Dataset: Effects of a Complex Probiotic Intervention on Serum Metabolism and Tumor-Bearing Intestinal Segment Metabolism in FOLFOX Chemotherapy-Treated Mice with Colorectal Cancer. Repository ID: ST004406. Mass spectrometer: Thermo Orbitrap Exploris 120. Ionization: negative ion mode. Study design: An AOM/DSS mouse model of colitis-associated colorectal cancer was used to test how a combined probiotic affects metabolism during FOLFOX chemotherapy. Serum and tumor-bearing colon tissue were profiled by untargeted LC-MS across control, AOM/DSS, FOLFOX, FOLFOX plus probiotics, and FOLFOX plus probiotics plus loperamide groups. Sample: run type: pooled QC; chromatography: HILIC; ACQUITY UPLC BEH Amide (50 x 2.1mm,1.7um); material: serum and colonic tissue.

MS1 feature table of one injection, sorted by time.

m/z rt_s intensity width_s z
188.055 170 4.1e4 3 -
341.082 170 9.7e5 12 -
201.024 170 9.0e5 29 1
230.046 170 3.3e5 3 -
306.031 170 3.3e5 3 -
311.060 170 2.0e5 5 -
549.171 170 2.0e5 5 -
150.039 170 1.9e5 3 -
235.118 170 1.8e5 3 -
260.076 170 1.4e5 5 -
79.956 170 1.3e5 2 -
367.142 170 1.2e5 5 -
242.071 170 1.0e5 5 -
113.035 170 8.3e4 4 -
366.137 170 8.1e4 11 -
297.081 170 7.2e4 4 -
161.008 170 6.8e4 7 -
325.182 170 4.8e4 4 -
87.008 171 9.1e5 5 -
179.107 171 3.2e5 3 -
223.096 171 2.3e5 3 -
155.001 171 1.9e5 46 -
281.066 171 1.7e5 3 -
235.972 171 1.3e5 36 -
82.954 171 1.2e5 13 -
124.040 171 1.1e5 36 -
100.040 171 8.2e4 9 -
293.048 171 7.5e4 7 -
137.035 172 7.9e5 3 -
215.103 172 5.1e5 3 -
225.087 172 1.8e5 3 -
309.279 172 9.2e4 63 -
415.144 172 9.3e5 3 1
787.030 172 3.1e5 4 -
180.999 172 1.8e5 7 -
955.577 172 1.5e5 3 1
1124.118 173 1.5e6 3 1
1062.610 173 7.8e5 3 1
936.599 173 7.1e5 3 1
811.584 173 5.1e5 3 -
812.583 173 4.5e5 3 -
874.593 173 4.4e5 3 -
1188.622 173 4.1e5 3 -
278.980 173 3.5e5 4 -
374.035 173 3.5e5 3 -
199.071 173 3.3e5 9 -
999.605 173 2.9e5 3 -
1125.619 173 2.8e5 3 -
1136.109 173 2.3e5 3 -
1135.109 173 1.7e5 3 -
947.588 173 1.7e5 3 1
1003.100 173 1.6e5 3 -
253.107 173 1.5e5 3 -
1081.590 173 1.5e5 3 -
1073.602 173 1.4e5 3 -
1072.604 173 1.3e5 3 -
1162.070 173 1.1e5 3 -
379.067 173 1.1e5 7 -
381.083 173 1.0e5 5 -
125.006 174 1.5e6 5 -
646.045 174 3.3e5 3 -
537.003 174 2.9e5 5 -
387.106 174 2.3e5 5 -
885.083 174 2.0e5 3 1
474.107 174 1.8e5 3 -
1146.099 174 1.7e5 3 1
1011.096 174 1.6e5 3 -
305.247 174 1.4e5 62 -
266.018 174 1.4e5 5 -
331.081 174 1.0e5 9 -
897.074 174 1.0e5 3 -
106.980 174 9.4e4 4 -
128.007 174 7.1e4 4 -
430.953 174 7.0e4 3 -
212.033 174 6.9e4 5 -
80.965 174 6.9e4 5 -
165.040 174 5.3e4 14 -
332.078 174 1.2e6 3 1
403.101 174 1.0e6 7 1
492.118 174 8.0e5 5 1
286.059 174 7.1e5 5 -
125.004 174 6.8e5 5 -
521.031 174 5.1e5 5 -
411.981 174 4.3e5 5 -
211.038 174 4.2e5 3 -
555.152 174 3.7e5 7 1
396.004 174 2.4e5 5 -
338.010 174 2.2e5 5 -
491.121 174 2.1e5 5 -
364.090 174 2.1e5 6 -
554.156 174 2.0e5 7 -
166.028 174 1.9e5 3 -
227.128 174 1.9e5 3 -
773.055 174 1.6e5 3 -
427.124 174 1.5e5 9 -
242.076 174 1.4e5 3 -
94.980 174 1.4e5 11 -
210.016 174 1.3e5 11 -
331.011 174 1.3e5 4 -
166.017 174 9.8e4 4 -
